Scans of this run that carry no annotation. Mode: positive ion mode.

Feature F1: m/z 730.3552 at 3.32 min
613.3408:12
614.3420:5
671.3454:54
672.3480:15
673.3553:4
727.4034:3
730.3560:100

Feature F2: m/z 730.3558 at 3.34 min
103.0418:4
433.2082:2
613.3406:14
614.3657:2
671.3446:42
672.3550:11
674.3619:2
727.4051:2
730.3562:100

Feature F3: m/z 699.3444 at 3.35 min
81.0333:24
209.1318:12
284.1638:16
422.0331:16
431.1942:12
455.2927:11
641.3325:32
644.0072:15
697.3788:11
699.3445:100

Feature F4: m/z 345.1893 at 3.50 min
126.0619:4
177.0667:4
216.1033:4
228.9930:4
229.0832:3
251.0932:4
273.1682:32
326.1006:6
329.1901:4
345.1892:100

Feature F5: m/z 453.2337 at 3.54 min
87.0449:21
89.0595:24
103.0398:100
103.0749:11
133.0854:25
147.0658:13
163.0974:10
173.0782:33
177.1113:10
195.0946:24

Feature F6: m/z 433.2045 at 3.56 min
201.1127:5
239.1184:6
240.1718:5
319.1276:6
349.3218:7
375.0834:6
375.1972:11
378.0926:5
431.1937:7
433.2021:100

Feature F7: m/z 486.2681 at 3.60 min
87.0458:25
89.0608:25
102.0677:16
103.0391:100
133.0851:28
146.0949:13
147.0647:13
177.1133:19
206.1138:18
349.1376:21

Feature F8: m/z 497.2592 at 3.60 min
89.0607:20
103.0390:100
131.0711:14
133.0867:25
151.0673:16
173.0795:31
177.1118:27
195.0933:15
235.1182:20
239.1212:17

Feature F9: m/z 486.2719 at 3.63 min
80.0549:20
87.0452:28
89.0606:22
103.0387:100
124.0830:14
133.0869:32
162.0886:15
163.0972:19
219.1272:11
345.1465:28

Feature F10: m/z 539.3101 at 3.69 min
87.0450:15
103.0387:100
133.0842:24
147.0668:20
151.0666:11
173.0809:24
191.0957:21
217.1064:15
235.1193:12
250.1432:19

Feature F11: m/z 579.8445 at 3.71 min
89.0590:62
133.0851:100
177.1143:37
193.0502:45
237.0778:41
243.1531:25
571.3353:38
571.7811:29
571.8356:40
579.8521:22

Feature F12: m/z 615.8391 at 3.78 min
89.0606:20
103.0389:48
133.0869:25
177.1135:14
235.1188:12
604.8587:12
607.3286:15
613.3644:32
613.8679:20
615.8380:100

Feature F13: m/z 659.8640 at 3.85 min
89.0606:10
103.0390:26
133.0878:9
191.0908:10
648.8721:6
651.3522:8
651.8504:10
657.3871:28
657.8959:15
659.8673:100

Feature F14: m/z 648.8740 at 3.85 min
89.0582:28
103.0402:100
133.0856:25
141.0912:15
147.0654:20
151.0680:18
195.0955:21
217.1122:15
235.1173:20
261.1321:20

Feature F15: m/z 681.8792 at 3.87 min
89.0609:25
103.0389:52
133.0889:11
147.0648:14
235.1176:23
671.3877:18
673.3622:19
679.4009:31
679.9017:30
681.8781:100

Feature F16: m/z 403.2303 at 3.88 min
201.1265:3
221.0513:3
225.1723:4
256.1021:3
331.2096:46
332.2207:4
379.9995:5
388.0665:3
393.9661:3
403.2296:100

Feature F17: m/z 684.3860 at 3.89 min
103.0386:100
133.0852:28
147.0664:29
191.0919:29
228.1335:19
235.1158:32
250.1384:21
681.8766:63
682.3855:23
682.8845:26

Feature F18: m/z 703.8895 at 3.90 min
89.0596:17
103.0399:35
133.0887:11
147.0656:19
677.3679:11
695.3676:18
695.8842:15
701.4127:51
701.9224:33
703.8928:100

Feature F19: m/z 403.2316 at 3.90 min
151.0654:4
177.1076:4
187.0309:6
283.1688:4
331.2092:41
332.2134:7
378.0009:6
379.0235:5
386.1388:8
403.2274:100

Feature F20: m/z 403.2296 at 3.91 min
89.0606:5
208.1440:5
239.0689:5
329.2036:6
330.1994:5
331.2113:47
332.2155:10
363.9295:5
401.2159:6
403.2315:100

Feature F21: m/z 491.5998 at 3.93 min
89.0582:55
102.0701:26
103.0402:73
124.0812:38
133.0872:100
151.0675:30
177.1124:36
199.1284:26
239.1170:29
284.1477:27

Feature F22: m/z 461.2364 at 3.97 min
87.0440:7
103.0383:10
152.1142:7
209.0804:8
215.1848:8
251.0879:8
327.2247:9
344.1863:9
403.2260:10
461.2331:100

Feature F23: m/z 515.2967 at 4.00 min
87.0460:25
89.0609:46
102.0682:23
103.0395:100
103.0739:24
133.0877:55
146.0934:27
177.1141:24
183.1160:20
206.1151:31

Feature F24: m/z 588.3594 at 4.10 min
87.0452:32
89.0616:23
103.0402:45
133.0871:32
147.0639:23
163.1013:19
169.1256:29
177.1100:21
586.0526:40
588.3657:100

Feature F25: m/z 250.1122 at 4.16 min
98.9872:6
132.1027:14
132.9798:6
133.0641:5
165.0225:7
182.0515:43
194.0505:17
195.0492:8
239.2653:10
250.1137:100

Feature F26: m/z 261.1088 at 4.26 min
124.9711:50
205.0241:75
240.1185:100
245.1456:53

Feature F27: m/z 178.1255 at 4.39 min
119.0514:12
129.0732:7
145.1011:7
154.9449:11
155.9738:6
165.0793:4
178.1252:100

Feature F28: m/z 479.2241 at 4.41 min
111.1210:10
124.0814:10
169.1051:9
250.1173:10
271.1685:10
336.2606:10
421.2274:13
476.2826:11
477.2581:16
479.2263:100

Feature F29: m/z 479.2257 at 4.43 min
89.0589:8
147.0823:9
156.9527:7
195.1005:11
408.1660:7
409.2984:9
461.2051:10
476.2654:8
477.2639:15
479.2250:100

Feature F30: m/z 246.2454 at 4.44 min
81.0672:4
124.0888:12
137.9639:9
149.0432:6
166.9890:6
200.1631:5
201.0483:4
226.1614:4
237.8789:4
246.2439:100

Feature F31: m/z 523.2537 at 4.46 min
102.0681:12
126.1003:11
133.0869:15
149.0826:12
150.1011:11
177.1101:11
308.1147:11
480.4500:11
521.2955:17
523.2520:100

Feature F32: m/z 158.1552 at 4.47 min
95.0833:3
102.0929:11
108.0004:4
119.0721:3
142.9644:4
158.1543:100

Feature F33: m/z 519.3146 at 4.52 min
87.0445:4
132.9925:4
187.0790:4
208.9420:4
238.9881:4
266.1544:4
368.8937:4
447.2941:39
448.2979:12
519.3157:100

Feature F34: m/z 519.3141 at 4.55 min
242.0975:4
308.1992:5
385.2307:3
447.2930:32
447.3384:5
448.2950:6
490.9048:4
491.1979:3
517.3041:3
519.3152:100

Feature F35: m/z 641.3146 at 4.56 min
110.0682:13
283.1261:13
301.1525:31
429.1663:19
430.1736:17
431.1849:27
513.3754:13
516.2408:100
517.2322:32
641.3055:26

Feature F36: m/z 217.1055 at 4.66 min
147.9948:6
163.0745:10
170.0574:9
181.9566:8
185.0566:7
189.9962:5
195.0249:7
217.1044:100

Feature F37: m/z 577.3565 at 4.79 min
115.0796:8
135.0827:9
155.0979:9
161.1130:8
222.0964:8
248.0333:8
332.2083:8
433.4366:12
505.3325:36
577.3554:100

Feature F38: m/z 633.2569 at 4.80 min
131.0734:11
185.1194:7
254.1414:9
286.1409:8
299.1402:55
428.1601:9
555.2318:8
583.3347:8
631.3358:10
633.2531:100

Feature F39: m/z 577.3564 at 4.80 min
131.0713:5
135.9804:4
160.1190:4
217.1101:5
249.1394:4
437.2459:4
505.3363:22
506.3368:9
523.2340:5
577.3536:100

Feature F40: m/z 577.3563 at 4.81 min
89.0527:5
131.0714:3
272.2097:3
299.9710:3
482.0384:3
505.3351:52
506.3391:11
520.6624:3
555.0312:3
577.3573:100

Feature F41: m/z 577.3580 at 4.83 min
102.0674:3
270.1037:3
367.0669:3
435.9193:3
505.3338:19
505.4799:3
506.3281:8
532.0842:3
557.3735:3
577.3572:100

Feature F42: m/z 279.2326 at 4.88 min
85.0628:14
95.0874:14
99.9902:10
127.1153:10
147.1193:17
177.0258:9
179.1431:10
185.9289:12
223.1711:11
279.2344:100

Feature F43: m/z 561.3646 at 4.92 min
80.9488:11
179.1422:8
201.1692:9
345.2273:14
392.0463:10
413.1970:10
470.5165:9
481.3137:9
553.5547:9
561.3645:100

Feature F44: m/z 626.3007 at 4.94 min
245.9364:4
540.0084:4
541.0048:7
559.0314:3
622.0267:10
623.0327:100
624.0366:30

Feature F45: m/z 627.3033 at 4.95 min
168.0051:7
170.1195:6
178.9657:6
299.2641:7
477.9856:9
480.0002:10
542.0178:11
595.3696:9
624.0340:100
625.0396:24

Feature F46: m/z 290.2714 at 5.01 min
95.0838:7
116.0774:6
129.0678:6
183.1445:7
214.9843:5
242.2565:18
249.9987:6
250.1234:7
253.1404:5
290.2687:100

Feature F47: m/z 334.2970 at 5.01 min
87.0476:8
109.1085:8
132.1031:10
183.1245:7
221.0692:10
242.2418:12
279.2281:15
286.2752:10
331.2193:11
334.2977:100

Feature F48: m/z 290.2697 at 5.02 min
88.0740:3
106.0294:2
122.0838:3
169.0277:2
228.2723:3
230.8797:2
242.2088:4
242.2513:20
243.2525:4
290.2713:100

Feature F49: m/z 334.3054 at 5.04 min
132.1073:36
217.1275:30
242.2489:100
245.1292:30
275.1653:32
279.2292:45
299.1841:46
313.0791:34
316.2893:30
317.1756:34

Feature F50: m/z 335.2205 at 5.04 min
175.0757:11
177.0337:11
196.9861:12
219.0294:17
227.1997:12
242.2454:33
333.1531:13
333.2072:25
333.2466:17
335.2182:100

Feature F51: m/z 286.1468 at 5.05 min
84.0827:5
112.0765:7
135.0426:9
146.1432:5
171.0476:13
201.0559:52
202.0495:6
245.1420:5
245.9797:5
286.1432:100

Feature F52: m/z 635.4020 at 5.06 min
229.0123:11
234.9874:11
311.2583:48
327.0799:10
563.3780:20
564.3707:29
565.4075:10
565.9012:11
632.4182:12
635.3934:100

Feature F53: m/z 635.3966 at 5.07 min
129.0742:6
165.0965:5
235.1700:5
307.1710:6
309.0146:9
311.2544:10
563.3778:49
564.3832:19
565.3784:6
635.3994:100

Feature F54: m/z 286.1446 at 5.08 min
83.9078:3
84.0435:3
115.0507:5
135.0467:8
143.0505:12
171.0435:5
201.0558:32
202.0580:4
281.9245:3
286.1457:100

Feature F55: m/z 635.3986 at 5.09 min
215.0064:5
311.2580:9
354.2204:6
425.0189:5
552.3474:7
563.3762:50
564.3793:23
565.4052:10
630.6908:5
635.3982:100

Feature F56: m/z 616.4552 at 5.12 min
131.0713:100
243.9395:69
244.9251:60
245.9393:85
247.9341:72
274.9337:55
289.9444:52
290.9296:59
351.9655:52
540.0025:59

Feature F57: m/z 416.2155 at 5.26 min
119.0854:100
120.0895:15
135.0800:14
282.1403:3
416.2115:4

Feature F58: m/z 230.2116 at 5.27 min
86.0631:9
124.0875:12
152.9787:9
184.2018:8
188.9276:9
191.0912:9
202.2138:36
212.2015:19
213.1926:10
230.2144:100

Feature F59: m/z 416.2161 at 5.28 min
107.0864:4
119.0857:100
120.0893:19
133.0651:3
135.0835:9
136.0845:4
281.1383:3

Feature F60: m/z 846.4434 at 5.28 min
119.0864:22
120.0886:7
135.0816:9
415.2139:47
416.2227:16
432.2527:13
433.2430:6
437.1483:7
437.1927:100
438.1965:29

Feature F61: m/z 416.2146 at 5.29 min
87.0450:4
107.0861:3
119.0861:100
120.0888:14
121.0990:4
129.0514:3
135.0816:12
147.0649:3
281.1432:3
357.1642:4

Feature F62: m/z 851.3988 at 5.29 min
107.0915:12
121.1042:7
143.0730:10
259.0725:7
427.0006:8
437.1927:100
438.1076:8
438.1939:19
439.1910:7
772.1302:9

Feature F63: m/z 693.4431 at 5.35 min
357.1470:7
419.1758:5
424.2502:5
428.9854:5
601.5945:5
621.3514:7
621.4142:48
622.4236:13
632.3207:6
693.4416:100

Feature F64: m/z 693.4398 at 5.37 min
148.1253:4
357.1447:4
369.1337:3
428.1456:3
621.4153:38
622.4277:19
623.4193:5
687.7820:4
691.3071:5
693.4416:100

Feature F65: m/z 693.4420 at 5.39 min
105.0716:5
357.1461:7
517.5703:5
621.4174:33
622.4139:5
640.9948:5
656.3750:5
678.9846:6
691.2998:10
693.4399:100

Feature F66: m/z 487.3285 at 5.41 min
137.1004:11
152.1469:8
180.1057:9
195.1189:8
246.9923:9
269.9923:10
420.1909:13
431.0199:9
485.3077:9
487.3281:100

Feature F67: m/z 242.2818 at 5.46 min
113.0969:11
159.0098:5
201.8669:8
223.1196:5
231.1264:7
242.2856:100

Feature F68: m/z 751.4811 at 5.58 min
181.1272:7
404.2580:6
438.1935:7
461.7213:8
621.4085:7
679.4649:35
680.4778:10
681.4586:10
747.5230:8
751.4828:100

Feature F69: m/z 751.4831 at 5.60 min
131.0690:4
424.3112:4
425.2947:5
429.2881:4
679.4504:22
680.4619:20
695.3887:4
711.5744:4
725.3635:6
751.4826:100

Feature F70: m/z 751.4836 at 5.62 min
197.1112:6
209.0756:7
224.1640:6
441.3203:6
621.4802:6
638.3467:6
679.4606:29
680.4706:16
748.3876:7
751.4839:100

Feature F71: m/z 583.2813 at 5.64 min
201.1634:32
343.1887:11
416.9535:12
463.2358:21
523.2511:25
524.2534:24
529.2534:11
581.2585:10
581.2982:26
583.2726:100

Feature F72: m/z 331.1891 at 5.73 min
109.0659:9
214.1274:12
220.0984:11
255.0326:10
273.1095:13
276.1582:88
277.1553:12
305.1638:9
329.1665:15
331.1896:100

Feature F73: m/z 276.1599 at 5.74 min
79.0541:2
146.0596:2
187.1001:5
202.1222:6
203.1317:4
220.0942:3
246.1115:3
260.1298:21
261.1362:12
276.1610:100

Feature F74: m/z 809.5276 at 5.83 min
103.0709:8
131.0699:8
133.0878:13
316.7125:10
632.3152:6
681.7726:6
737.5074:14
738.4968:15
739.5126:6
809.5287:100

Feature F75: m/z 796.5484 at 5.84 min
228.1292:6
236.0384:9
355.2249:6
385.1923:8
523.2795:6
677.3468:8
736.3720:8
783.4233:8
794.4598:7
796.5434:100

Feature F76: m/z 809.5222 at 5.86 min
131.0690:5
221.1401:4
435.2423:4
590.1761:4
689.7150:5
737.5073:35
738.5060:6
739.5297:4
805.5717:4
809.5242:100

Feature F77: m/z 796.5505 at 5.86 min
121.0652:4
133.0871:4
183.1168:6
199.0949:8
494.2781:5
736.9520:5
778.3459:5
785.0258:6
793.3541:4
796.5486:100

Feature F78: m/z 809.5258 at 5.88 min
195.1194:7
203.1117:7
621.4308:7
720.1308:8
721.4330:7
737.5085:22
738.5099:11
739.4014:9
805.6006:7
809.5229:100

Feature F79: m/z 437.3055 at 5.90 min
98.9845:11
147.0822:15
211.1131:12
213.1275:12
334.1513:11
377.2302:12
379.2116:10
419.2992:11
435.2895:12
437.3029:100

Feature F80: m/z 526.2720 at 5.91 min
121.1042:13
148.1245:13
345.2050:25
353.3000:11
405.2251:56
465.2487:72
466.2472:41
523.2864:22
524.2911:15
526.2706:100

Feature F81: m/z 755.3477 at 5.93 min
104.0461:7
157.1035:7
253.1966:16
455.2416:13
635.3167:7
636.3173:7
695.3253:23
753.3648:18
753.5076:14
755.3459:100

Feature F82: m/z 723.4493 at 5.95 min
89.0576:5
131.0867:3
133.0893:5
143.0816:2
281.1766:3
665.4524:4
666.4365:4
667.4485:3
720.5058:3
723.4485:100

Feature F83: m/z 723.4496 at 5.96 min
133.0829:4
291.1195:4
303.1775:3
385.1920:3
621.4135:5
653.0849:3
665.4397:8
683.9304:4
702.8874:3
723.4496:100

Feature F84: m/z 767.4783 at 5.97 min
199.0914:6
297.1763:8
407.1680:7
587.2864:6
647.3238:6
707.3106:7
709.4717:21
710.4888:8
764.9261:6
767.4788:100

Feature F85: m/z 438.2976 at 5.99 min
175.1992:13
177.1644:28
197.0813:13
266.2882:16
269.0418:18
317.1640:14
319.1860:21
379.2152:40
418.3103:30
438.3007:100

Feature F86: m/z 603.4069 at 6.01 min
131.0865:12
133.0872:7
177.1109:8
229.1955:11
289.2172:12
469.2778:7
529.3069:21
601.4014:8
601.8854:8
603.4067:100

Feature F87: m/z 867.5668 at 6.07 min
87.0462:7
133.0887:8
146.0992:5
177.1156:6
795.5437:22
796.5534:12
839.8365:4
863.5961:5
865.4177:8
867.5662:100

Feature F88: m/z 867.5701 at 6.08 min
159.0872:6
340.1576:6
509.2849:7
745.3781:6
795.5473:29
796.5556:16
848.6059:6
864.5259:6
865.4285:14
867.5672:100

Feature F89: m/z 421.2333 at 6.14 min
173.1367:11
179.1847:10
257.9800:8
321.1393:17
358.8070:8
373.0494:9
384.3095:9
419.0923:8
419.2776:13
421.2362:100

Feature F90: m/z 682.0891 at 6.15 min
87.0451:40
89.0599:70
133.0854:77
175.0970:25
177.1145:27
210.1161:29
291.2326:25
680.1040:44
680.4391:100
682.0832:90

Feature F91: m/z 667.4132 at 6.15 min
89.0609:67
133.0886:100
177.1138:45
221.1365:38
247.2070:47
291.2357:48
451.2378:38
665.4244:58
665.7592:50
667.4062:76

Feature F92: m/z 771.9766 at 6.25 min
89.0602:20
133.0869:23
177.1120:16
221.1401:11
247.2067:9
291.2317:10
768.9846:73
769.4885:70
769.9863:29
771.9657:100

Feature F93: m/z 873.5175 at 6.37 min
630.3304:2
815.5117:4
816.5178:3
869.4175:9
869.5683:7
870.4169:13
870.5686:6
871.4159:3
871.5667:3
873.5204:100

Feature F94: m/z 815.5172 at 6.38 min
133.0857:2
199.0930:2
729.4044:6
811.3972:4
811.5584:6
812.4157:3
812.5638:4
813.4941:2
813.5353:1
815.5128:100

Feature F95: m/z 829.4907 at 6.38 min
131.0736:2
247.2047:2
743.3889:2
744.3884:2
771.4882:6
772.4975:3
825.5566:2
826.5501:3
827.5432:2
829.4920:100

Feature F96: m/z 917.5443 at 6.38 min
133.0879:3
291.2335:4
389.1846:2
859.5388:8
911.3071:3
913.6024:8
913.6334:6
914.6151:5
915.5955:3
917.5433:100

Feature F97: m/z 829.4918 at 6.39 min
121.0685:1
133.0869:2
177.1079:1
456.2639:1
771.4878:7
772.4910:1
825.5363:10
826.5500:5
827.5386:2
829.4933:100

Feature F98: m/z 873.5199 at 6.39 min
103.0389:4
147.0640:2
787.4091:4
815.5173:10
816.5129:4
869.4142:6
869.5704:8
870.4318:4
870.5730:4
873.5200:100

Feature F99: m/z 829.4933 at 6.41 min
103.0400:4
317.1189:2
477.2352:2
743.3834:2
771.4776:7
772.4963:2
773.5203:2
825.5356:7
826.5374:3
829.4915:100

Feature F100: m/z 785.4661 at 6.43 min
281.2332:4
663.3384:4
723.3702:4
724.3629:4
727.4631:6
728.4469:4
781.5092:6
782.9864:5
783.3770:34
785.4666:100

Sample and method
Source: Homo sapiens
Mass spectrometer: maXis impact HD
Method: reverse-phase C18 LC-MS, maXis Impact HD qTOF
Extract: 90% ethanol-water
Material: stool (fecal swab)
Data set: American Gut Phase 1 - Metabolomics
